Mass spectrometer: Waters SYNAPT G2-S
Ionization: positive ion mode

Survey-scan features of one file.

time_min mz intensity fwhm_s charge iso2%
14.06 951.805 5.2e2 40 - -
14.06 299.258 5.1e2 34 - -
14.06 613.483 4.7e2 23 - -
14.12 627.534 3.7e4 111 1 13
14.12 808.511 1.9e4 48 - -
14.12 577.518 4.1e3 96 1 -
14.12 844.613 3.7e3 122 1 26
14.12 907.527 2.0e3 50 - -
14.12 881.513 1.6e3 34 - -
14.12 787.582 1.0e3 40 - -
14.12 337.273 9.8e2 107 - -
14.12 786.513 9.2e2 38 - -
14.12 710.141 8.3e2 18 - -
14.12 605.543 7.3e2 23 - -
14.12 645.308 7.3e2 20 - -
14.12 853.652 6.9e2 18 - -
14.12 124.965 6.8e2 63 - -
14.12 629.478 6.7e2 25 - -
14.12 955.759 6.6e2 23 1 -
14.12 455.311 6.5e2 68 - -
14.12 819.597 6.1e2 40 - -
14.12 869.722 6.0e2 65 - -
14.12 897.488 5.0e2 25 - -
14.12 833.546 4.8e2 21 - -
14.15 599.503 1.1e4 116 - -
14.15 925.527 3.6e3 46 1 22
14.15 910.549 3.0e3 42 1 17
14.15 1135.709 2.0e3 101 - -
14.15 683.564 2.0e3 90 1 -
14.15 846.466 1.7e3 40 - -
14.15 684.538 1.1e3 25 - -
14.15 884.535 1.0e3 50 - -
14.15 772.611 9.2e2 98 - -
14.15 502.498 8.5e2 56 - -
14.15 885.713 7.7e2 32 1 -
14.15 551.501 6.7e2 33 - -
14.15 696.577 6.4e2 71 - -
14.15 252.196 6.3e2 52 - -
14.15 1137.715 6.2e2 56 - -
14.15 740.639 5.3e2 101 - -
14.15 605.482 5.0e2 23 - -
14.19 830.493 4.9e3 42 1 -
14.19 1175.701 4.4e3 36 1 30
14.19 383.331 4.1e3 96 1 -
14.19 493.389 2.1e3 40 - -
14.19 767.658 2.0e3 92 1 -
14.19 927.722 1.8e3 65 1 29
14.19 906.517 1.8e3 29 - -
14.19 643.528 1.3e3 44 1 -
14.19 803.520 1.3e3 40 - -
14.19 929.744 1.3e3 27 - -
14.19 668.505 1.1e3 20 1 -
14.19 817.583 1.0e3 25 - -
14.19 792.669 8.0e2 46 - -
14.19 821.530 7.8e2 34 - -
14.19 329.249 7.0e2 21 - -
14.19 395.244 6.3e2 25 - -
14.19 888.566 5.8e2 58 - -
14.19 887.727 5.7e2 58 1 -
14.19 338.342 5.4e2 25 - -
14.19 301.285 5.0e2 58 - -
14.22 520.508 7.6e3 114 1 9
14.22 834.524 2.6e3 29 1 -
14.22 341.305 2.1e3 132 - -
14.22 523.472 1.8e3 161 - -
14.22 931.521 1.2e3 19 1 -
14.22 1191.673 1.1e3 18 - -
14.22 811.522 1.1e3 36 - -
14.22 927.552 1.0e3 25 - -
14.22 908.532 9.2e2 31 - -
14.22 505.388 8.9e2 44 - -
14.22 395.241 7.8e2 22 - -
14.22 856.504 7.1e2 23 - -
14.22 927.497 7.0e2 8 - -
14.22 858.516 6.8e2 38 - -
14.22 944.698 6.0e2 13 - -
14.22 955.748 5.6e2 13 1 -
14.22 325.216 4.9e2 34 - -
14.22 910.718 4.9e2 44 - -
14.22 552.503 4.8e2 18 - -
14.22 841.656 4.4e2 13 - -
14.26 575.503 5.5e3 113 - -
14.26 682.561 4.5e3 107 - -
14.26 339.289 2.2e3 46 1 -
14.26 1136.712 1.5e3 32 - -
14.26 590.481 1.1e3 33 - -
14.26 274.092 1.0e3 44 - -
14.26 947.502 9.9e2 54 1 -
14.26 264.269 8.6e2 40 - -
14.26 613.515 8.2e2 33 - -
14.26 441.297 8.1e2 97 - -
14.26 861.604 7.6e2 48 - -
14.26 923.494 7.3e2 48 1 -
14.26 859.532 7.2e2 29 - -
14.26 901.713 7.1e2 29 - -
14.26 857.514 7.0e2 44 - -
14.26 885.606 6.7e2 36 - -
14.26 281.247 6.6e2 154 - -
14.26 357.273 6.3e2 44 - -
14.26 815.564 5.9e2 33 - -
